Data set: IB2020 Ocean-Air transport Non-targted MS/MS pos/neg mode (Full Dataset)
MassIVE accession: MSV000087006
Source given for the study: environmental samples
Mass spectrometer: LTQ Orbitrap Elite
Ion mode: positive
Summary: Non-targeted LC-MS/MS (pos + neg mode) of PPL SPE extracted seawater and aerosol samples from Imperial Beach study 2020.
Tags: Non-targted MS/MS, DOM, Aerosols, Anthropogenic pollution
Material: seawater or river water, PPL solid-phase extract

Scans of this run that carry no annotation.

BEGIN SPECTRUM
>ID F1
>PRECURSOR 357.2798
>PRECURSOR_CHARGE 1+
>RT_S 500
m/z,relative abundance
356.0557,121
356.1095,183
357.0677,1000
357.1161,747
357.2002,86
357.2850,417
END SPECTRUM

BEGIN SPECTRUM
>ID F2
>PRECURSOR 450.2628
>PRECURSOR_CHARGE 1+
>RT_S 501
m/z,relative abundance
242.2464,89
256.2628,522
286.2731,50
300.2887,1000
325.1545,48
344.3148,866
388.3403,380
432.3678,130
END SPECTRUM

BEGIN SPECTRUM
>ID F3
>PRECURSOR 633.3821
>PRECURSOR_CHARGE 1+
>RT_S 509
m/z,relative abundance
561.3584,319
562.3612,24
633.3790,1000
END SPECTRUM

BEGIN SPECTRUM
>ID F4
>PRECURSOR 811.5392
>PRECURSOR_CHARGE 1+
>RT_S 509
m/z,relative abundance
811.5355,1000
END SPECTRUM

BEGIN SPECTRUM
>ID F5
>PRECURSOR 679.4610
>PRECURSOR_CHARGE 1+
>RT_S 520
m/z,relative abundance
679.4574,1000
END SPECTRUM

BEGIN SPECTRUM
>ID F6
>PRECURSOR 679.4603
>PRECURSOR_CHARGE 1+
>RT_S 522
m/z,relative abundance
679.4573,1000
END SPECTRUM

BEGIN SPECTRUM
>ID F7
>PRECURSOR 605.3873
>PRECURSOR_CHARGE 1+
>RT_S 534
m/z,relative abundance
605.3842,1000
END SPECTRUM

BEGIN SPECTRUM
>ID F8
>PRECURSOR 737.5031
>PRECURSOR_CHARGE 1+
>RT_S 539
m/z,relative abundance
737.4993,1000
END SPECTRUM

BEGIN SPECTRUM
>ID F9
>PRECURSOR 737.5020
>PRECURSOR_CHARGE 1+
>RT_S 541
m/z,relative abundance
737.4988,1000
END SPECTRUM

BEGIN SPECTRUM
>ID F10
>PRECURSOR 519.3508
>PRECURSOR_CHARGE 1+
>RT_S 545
m/z,relative abundance
518.3733,171
519.3481,1000
END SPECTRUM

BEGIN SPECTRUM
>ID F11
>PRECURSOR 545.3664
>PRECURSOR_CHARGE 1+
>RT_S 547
m/z,relative abundance
503.3185,6
545.3642,1000
END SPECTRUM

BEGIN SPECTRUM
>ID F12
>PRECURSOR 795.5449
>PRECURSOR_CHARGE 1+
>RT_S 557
m/z,relative abundance
795.5413,1000
795.6708,35
795.7242,37
END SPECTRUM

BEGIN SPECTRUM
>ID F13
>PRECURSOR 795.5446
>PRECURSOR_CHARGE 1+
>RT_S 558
m/z,relative abundance
795.5410,1000
END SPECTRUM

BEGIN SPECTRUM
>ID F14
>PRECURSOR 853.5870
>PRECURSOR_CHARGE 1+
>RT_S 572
m/z,relative abundance
853.5829,1000
END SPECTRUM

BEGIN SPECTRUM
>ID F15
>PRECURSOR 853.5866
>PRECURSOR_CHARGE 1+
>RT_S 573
m/z,relative abundance
853.5826,1000
853.7200,42
853.7869,42
END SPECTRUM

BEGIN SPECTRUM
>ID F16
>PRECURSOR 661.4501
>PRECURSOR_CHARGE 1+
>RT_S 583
m/z,relative abundance
619.3980,7
620.4107,5
661.4469,1000
END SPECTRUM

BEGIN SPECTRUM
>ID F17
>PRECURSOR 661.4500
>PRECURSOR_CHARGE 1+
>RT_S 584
m/z,relative abundance
619.3975,6
661.4467,1000
END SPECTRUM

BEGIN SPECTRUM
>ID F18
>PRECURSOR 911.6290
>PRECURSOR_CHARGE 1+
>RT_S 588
m/z,relative abundance
911.6234,1000
END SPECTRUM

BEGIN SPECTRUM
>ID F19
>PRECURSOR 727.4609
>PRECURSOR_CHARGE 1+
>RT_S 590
m/z,relative abundance
727.4573,1000
727.5672,33
727.6180,37
END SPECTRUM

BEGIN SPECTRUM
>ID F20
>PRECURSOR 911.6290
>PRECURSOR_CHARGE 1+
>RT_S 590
m/z,relative abundance
57.8901,593
69.9139,477
108.9298,565
121.9572,499
127.8841,567
164.0830,613
170.1967,537
177.9729,538
182.8364,629
194.7771,597
277.7310,672
336.6540,579
464.1981,617
523.4459,657
569.3129,613
585.4205,635
871.9132,1000
END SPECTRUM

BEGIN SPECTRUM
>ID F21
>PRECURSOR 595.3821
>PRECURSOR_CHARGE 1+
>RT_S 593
m/z,relative abundance
595.3795,1000
END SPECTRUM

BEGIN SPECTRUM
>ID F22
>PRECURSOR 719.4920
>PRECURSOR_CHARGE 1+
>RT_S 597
m/z,relative abundance
719.4888,1000
END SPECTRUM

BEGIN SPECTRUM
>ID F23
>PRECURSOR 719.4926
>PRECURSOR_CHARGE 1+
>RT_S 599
m/z,relative abundance
719.4888,1000
719.5983,33
719.6467,34
END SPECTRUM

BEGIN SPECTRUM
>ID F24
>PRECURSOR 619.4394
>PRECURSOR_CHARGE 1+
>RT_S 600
m/z,relative abundance
619.4366,1000
619.5619,29
END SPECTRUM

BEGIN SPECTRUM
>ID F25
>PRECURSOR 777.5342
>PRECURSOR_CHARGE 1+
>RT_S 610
m/z,relative abundance
777.5308,1000
END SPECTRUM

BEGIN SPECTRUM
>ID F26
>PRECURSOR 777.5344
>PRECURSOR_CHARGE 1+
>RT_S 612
m/z,relative abundance
777.5301,1000
777.6527,39
777.7064,35
END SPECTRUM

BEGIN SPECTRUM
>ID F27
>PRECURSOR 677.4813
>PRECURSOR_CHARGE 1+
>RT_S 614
m/z,relative abundance
677.4781,1000
END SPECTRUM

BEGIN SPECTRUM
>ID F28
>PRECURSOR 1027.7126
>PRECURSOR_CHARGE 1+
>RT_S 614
m/z,relative abundance
782.5983,5
1027.7069,1000
END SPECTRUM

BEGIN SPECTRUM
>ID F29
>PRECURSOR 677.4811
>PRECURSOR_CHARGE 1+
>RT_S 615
m/z,relative abundance
677.4788,1000
END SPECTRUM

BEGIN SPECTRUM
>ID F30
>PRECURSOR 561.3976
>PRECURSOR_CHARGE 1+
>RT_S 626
m/z,relative abundance
502.3775,5
561.3942,1000
END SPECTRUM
